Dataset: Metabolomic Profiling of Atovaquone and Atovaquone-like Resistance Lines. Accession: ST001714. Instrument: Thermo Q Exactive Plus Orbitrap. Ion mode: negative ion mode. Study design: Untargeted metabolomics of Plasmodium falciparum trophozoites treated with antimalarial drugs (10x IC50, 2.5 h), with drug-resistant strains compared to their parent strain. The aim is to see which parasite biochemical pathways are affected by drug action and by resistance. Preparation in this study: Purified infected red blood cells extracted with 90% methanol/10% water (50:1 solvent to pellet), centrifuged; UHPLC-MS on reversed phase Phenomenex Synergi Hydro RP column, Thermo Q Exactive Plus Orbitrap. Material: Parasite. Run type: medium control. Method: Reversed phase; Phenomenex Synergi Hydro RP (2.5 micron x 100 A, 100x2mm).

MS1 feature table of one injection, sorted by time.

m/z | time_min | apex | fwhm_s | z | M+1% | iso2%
132.049 | 3.98 | 1.5e5 | 4 | - | - | -
591.071 | 3.98 | 1.3e5 | 12 | - | - | -
132.052 | 3.98 | 8.8e4 | 6 | - | - | -
229.961 | 3.98 | 8.6e4 | 13 | - | - | -
232.955 | 3.99 | 1.9e5 | 5 | 1 | 23 | -
132.003 | 3.99 | 1.8e5 | 10 | - | - | -
196.000 | 3.99 | 8.4e4 | 21 | - | - | -
132.045 | 4.00 | 5.1e5 | 6 | - | - | -
132.057 | 4.00 | 1.1e5 | 8 | - | - | -
597.088 | 4.01 | 2.5e5 | 16 | - | - | -
89.043 | 4.01 | 9.3e4 | 5 | - | - | -
575.106 | 4.01 | 8.5e4 | 12 | - | - | -
115.921 | 4.02 | 6.5e5 | 132 | - | - | -
160.935 | 4.02 | 6.5e5 | 27 | - | - | -
317.979 | 4.02 | 5.8e5 | 16 | 1 | 7 | 2
303.023 | 4.02 | 2.9e5 | 16 | - | - | -
141.092 | 4.02 | 2.6e5 | 134 | - | - | -
118.927 | 4.02 | 2.3e5 | 6 | - | - | -
472.998 | 4.02 | 2.2e5 | 15 | - | - | -
458.034 | 4.02 | 1.9e5 | 18 | - | - | -
132.003 | 4.02 | 1.7e5 | 5 | - | - | -
408.957 | 4.02 | 1.6e5 | 31 | 1 | 12 | -
318.987 | 4.02 | 1.5e5 | 16 | - | - | -
303.015 | 4.02 | 1.3e5 | 28 | - | - | -
363.036 | 4.02 | 1.2e5 | 27 | - | - | -
480.016 | 4.02 | 8.7e4 | 28 | - | - | -
132.058 | 4.02 | 8.6e4 | 5 | - | - | -
88.048 | 4.03 | 2.2e5 | 3 | - | - | -
619.070 | 4.03 | 1.6e5 | 18 | - | - | -
132.004 | 4.04 | 8.9e4 | 2 | - | - | -
132.049 | 4.05 | 9.3e4 | 4 | - | - | -
529.116 | 4.07 | 1.2e5 | 5 | - | - | -
331.014 | 4.08 | 2.9e5 | 11 | - | - | -
154.012 | 4.09 | 1.5e5 | 12 | - | - | -
374.097 | 4.10 | 6.3e5 | 5 | 1 | 14 | -
157.077 | 4.10 | 3.1e5 | 5 | 1 | 13 | -
301.080 | 4.11 | 5.4e5 | 7 | 1 | 13 | -
396.079 | 4.11 | 1.6e5 | 6 | 1 | 17 | -
189.989 | 4.11 | 1.2e5 | 12 | - | - | -
383.084 | 4.12 | 9.5e4 | 6 | - | - | -
191.073 | 4.13 | 1.2e5 | 35 | - | - | -
200.017 | 4.13 | 8.6e4 | 14 | - | - | -
89.024 | 4.18 | 4.2e5 | 14 | - | - | -
318.018 | 4.18 | 2.6e5 | 17 | 1 | 10 | -
312.001 | 4.18 | 1.8e5 | 15 | 1 | 9 | -
116.035 | 4.18 | 1.4e5 | 10 | - | - | -
183.005 | 4.18 | 1.1e5 | 72 | - | - | -
293.930 | 4.18 | 9.3e4 | 16 | 1 | 14 | -
171.027 | 4.19 | 1.9e5 | 10 | - | - | -
400.021 | 4.20 | 8.6e4 | 14 | - | - | -
145.062 | 4.23 | 2.0e5 | 75 | - | - | -
288.181 | 4.24 | 1.2e5 | 84 | - | - | -
88.048 | 4.26 | 2.5e5 | 59 | - | - | -
140.995 | 4.26 | 1.1e5 | 36 | - | - | -
156.103 | 4.27 | 3.6e5 | 153 | - | - | -
114.056 | 4.27 | 2.0e5 | 135 | - | - | -
212.090 | 4.27 | 1.5e5 | 40 | - | - | -
157.087 | 4.27 | 1.1e5 | 86 | - | - | -
173.104 | 4.41 | 1.6e5 | 49 | - | - | -
152.064 | 4.41 | 1.3e5 | 127 | - | - | -
224.023 | 4.42 | 9.7e4 | 70 | - | - | -
192.088 | 4.46 | 2.1e5 | 161 | - | - | -
218.139 | 4.47 | 5.4e5 | 157 | - | - | -
157.123 | 4.47 | 5.0e5 | 191 | - | - | -
169.048 | 4.47 | 2.9e5 | 72 | - | - | -
143.107 | 4.47 | 2.6e5 | 177 | - | - | -
155.071 | 4.47 | 1.5e5 | 84 | - | - | -
234.098 | 4.47 | 9.2e4 | 84 | - | - | -
135.045 | 4.50 | 1.8e5 | 86 | - | - | -
209.004 | 4.50 | 9.9e4 | 68 | - | - | -
116.972 | 4.54 | 1.3e5 | 65 | - | - | -
381.009 | 4.57 | 1.7e5 | 69 | - | - | -
387.026 | 4.57 | 1.5e5 | 45 | - | - | -
305.023 | 4.58 | 5.0e5 | 69 | - | - | -
280.934 | 4.58 | 1.2e5 | 68 | - | - | -
121.041 | 4.59 | 2.1e5 | 7 | 1 | 8 | -
181.062 | 4.61 | 1.2e5 | 7 | - | - | -
136.040 | 4.64 | 5.6e5 | 9 | 1 | 8 | -
96.970 | 4.70 | 3.5e5 | 62 | - | - | -
198.931 | 4.73 | 3.7e5 | 70 | - | - | -
158.118 | 4.73 | 1.7e5 | 78 | - | - | -
157.012 | 4.73 | 1.1e5 | 9 | - | - | -
171.139 | 4.76 | 2.3e5 | 121 | - | - | -
134.047 | 4.76 | 1.6e5 | 158 | - | - | -
212.056 | 4.76 | 1.3e5 | 7 | - | - | -
213.006 | 4.76 | 9.0e4 | 82 | - | - | -
469.044 | 4.79 | 3.6e5 | 7 | 1 | 13 | -
525.005 | 4.80 | 1.2e5 | 6 | 1 | 19 | -
173.104 | 5.02 | 1.2e5 | 24 | - | - | -
296.086 | 5.03 | 2.2e5 | 11 | 1 | 11 | -
299.006 | 5.07 | 5.9e5 | 70 | - | - | -
127.001 | 5.07 | 4.6e5 | 70 | 1 | 3 | -
207.967 | 5.07 | 3.6e5 | 78 | 1 | 5 | -
181.010 | 5.07 | 2.1e5 | 71 | 1 | 6 | -
202.987 | 5.07 | 1.4e5 | 62 | - | - | -
316.979 | 5.07 | 1.3e5 | 70 | - | - | -
274.918 | 5.07 | 1.3e5 | 69 | - | - | -
314.978 | 5.07 | 1.2e5 | 70 | - | - | -
256.846 | 5.07 | 9.2e4 | 72 | - | - | -
345.997 | 5.07 | 8.7e4 | 70 | - | - | -
